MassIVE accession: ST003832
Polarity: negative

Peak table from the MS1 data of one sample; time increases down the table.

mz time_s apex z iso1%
614.152 715 2.4e5 1 19
841.158 715 1.5e5 1 37
426.070 715 6.9e4 - -
306.571 715 5.1e4 1 31
179.020 715 4.2e4 - -
668.070 715 3.7e4 - -
126.020 717 1.1e5 - -
144.067 717 5.3e4 - -
166.975 717 4.5e4 - -
416.944 717 4.1e4 - -
409.100 718 3.8e4 - -
304.997 718 4.4e5 1 12
338.967 718 1.7e5 - -
233.012 718 1.3e5 - -
304.000 718 1.0e5 - -
306.068 718 8.4e4 1 15
340.983 718 4.3e4 - -
87.020 718 3.7e4 - -
307.012 720 3.2e5 1 14
308.073 720 2.5e5 - -
281.016 720 1.5e5 - -
247.008 720 9.8e4 - -
321.008 720 5.1e4 - -
265.021 720 4.2e5 - -
148.955 720 4.0e5 - -
633.131 720 3.4e5 1 23
298.918 720 3.3e5 1 9
381.049 720 2.1e5 1 18
312.008 720 2.0e5 - -
90.992 720 1.8e5 - -
667.068 720 1.6e5 - -
349.042 720 1.3e5 - -
88.985 720 1.1e5 - -
88.966 720 1.1e5 - -
306.016 720 1.0e5 - -
188.021 720 9.9e4 - -
269.015 720 9.5e4 - -
669.063 720 7.7e4 1 36
318.993 720 7.1e4 - -
588.077 720 7.0e4 1 22
639.138 720 6.8e4 1 22
221.939 720 6.8e4 - -
132.995 720 6.8e4 - -
591.068 720 6.3e4 1 27
616.154 720 6.1e4 - -
322.972 720 6.1e4 - -
380.053 720 5.9e4 - -
340.974 720 5.8e4 - -
158.010 720 5.7e4 - -
323.007 720 4.8e4 - -
863.137 720 4.8e4 - -
333.029 720 4.6e4 - -
232.015 720 4.2e4 - -
452.083 720 3.7e4 - -
273.007 721 1.3e5 1 16
89.992 721 3.8e5 - -
135.026 721 7.4e4 - -
426.023 721 7.0e4 - -
278.016 721 5.7e4 - -
128.968 721 5.6e4 - -
204.980 721 5.2e4 - -
308.575 721 4.8e4 - -
709.121 721 4.5e4 - -
272.010 721 4.4e4 - -
290.948 723 7.3e4 - -
312.943 723 4.3e4 - -
200.966 723 2.2e5 - -
110.970 723 1.8e5 - -
201.052 723 1.6e5 - -
366.928 723 1.2e5 - -
88.992 723 1.1e5 - -
89.010 723 9.5e4 - -
258.062 723 6.6e4 - -
78.959 723 6.4e4 - -
186.965 723 6.1e4 - -
266.024 724 4.3e4 - -
209.976 725 1.8e5 - -
138.988 725 5.9e4 - -
137.025 725 5.7e4 - -
211.972 725 4.1e4 - -
254.249 725 3.8e4 - -
205.160 725 3.7e4 - -
270.939 726 2.5e5 - -
287.954 726 2.0e5 - -
390.982 726 2.3e5 - -
205.000 726 2.2e5 - -
359.074 726 1.4e5 1 19
289.950 726 9.1e4 - -
88.966 726 8.9e4 - -
389.986 726 7.1e4 - -
348.918 726 6.4e4 - -
204.016 726 4.6e4 - -
296.027 726 4.5e4 - -
376.895 726 4.2e4 - -
304.068 726 4.0e4 - -
100.012 726 3.6e4 - -
121.041 726 3.5e4 - -
595.925 727 8.6e4 1 26
269.943 727 6.0e4 - -
594.927 727 5.2e4 - -
617.909 728 3.7e4 1 20
275.018 728 3.7e4 - -
422.040 729 5.7e4 - -
402.996 729 1.2e5 - -
261.073 729 7.6e4 - -
408.023 729 6.5e4 - -
392.904 729 5.0e4 - -
252.961 731 8.9e4 - -
505.944 731 5.4e4 - -
275.093 731 4.2e4 - -
494.944 731 3.9e4 1 34
339.056 732 3.1e5 - -
409.044 732 2.4e5 1 13
247.058 732 6.0e4 - -
391.033 732 3.8e5 - -
505.927 732 3.8e5 1 31
336.051 732 3.2e5 1 10
304.983 732 2.9e5 1 8
504.930 732 2.1e5 - -
390.037 732 9.3e4 - -
272.042 732 5.8e4 - -
158.926 732 4.9e4 - -
175.017 732 4.0e4 - -
98.956 732 3.7e4 - -
252.461 733 2.6e5 - -
408.048 733 5.3e4 - -
603.909 733 5.2e4 - -
403.993 734 2.0e5 1 9
251.962 734 1.5e5 - -
217.036 734 1.1e5 - -
194.928 734 1.1e5 - -
445.009 734 1.1e5 - -
138.971 734 9.0e4 - -
485.964 734 8.3e4 1 10
272.089 734 5.3e4 - -
494.445 734 5.2e4 - -
293.052 735 1.1e5 - -
362.085 735 1.6e5 1 15
118.942 735 9.9e4 - -
216.910 735 6.5e4 - -
460.052 735 4.2e4 - -
253.459 735 3.9e4 - -
174.041 737 2.4e5 - -
442.018 737 9.7e4 - -
246.026 737 5.3e4 - -
375.039 740 6.9e4 - -
294.994 740 3.9e5 1 6
193.024 740 3.7e5 - -
372.972 740 3.6e5 1 14
365.037 740 3.5e5 1 11
290.968 740 1.2e5 1 10
293.998 740 1.0e5 - -
190.949 740 7.9e4 - -
351.058 740 7.0e4 1 15
191.008 740 7.0e4 - -
138.985 740 5.7e4 - -
110.025 741 3.2e5 - -
338.990 743 2.9e5 1 7
191.027 743 1.9e5 - -
212.990 743 1.1e5 - -
78.959 743 6.7e4 - -
262.057 743 3.8e4 - -
191.089 745 1.1e5 - -
371.976 745 9.8e4 - -
213.002 745 6.4e4 - -
217.017 745 4.4e4 - -
213.187 745 3.6e4 - -
191.035 745 3.6e4 - -
112.012 746 1.0e5 - -
190.951 746 9.9e4 - -
450.949 746 5.8e4 1 22
191.011 748 1.7e5 - -
505.943 748 8.6e4 1 25
191.093 748 5.9e4 - -
360.972 748 3.9e4 - -
482.976 749 3.5e5 - -
252.468 749 1.1e5 2 27
251.969 749 1.0e5 - -
503.945 749 6.6e4 - -
277.021 749 3.7e4 - -
483.973 750 3.4e5 1 14
607.063 750 6.9e4 - -
604.072 750 5.4e4 1 26
110.025 751 3.1e5 1 8
251.470 751 1.1e5 - -
504.945 751 9.2e4 - -
205.036 751 8.9e4 - -
125.036 751 3.8e4 - -
481.978 752 4.4e5 - -
354.062 752 6.2e4 1 7
305.052 752 7.6e4 - -
453.089 754 3.7e4 - -
381.049 755 1.8e5 1 17
337.042 755 1.3e5 1 14
380.053 755 6.2e4 - -
175.033 755 5.5e4 - -
277.057 755 3.6e4 - -
110.025 757 3.1e5 - -
175.017 758 7.6e4 - -
174.964 758 5.1e4 - -
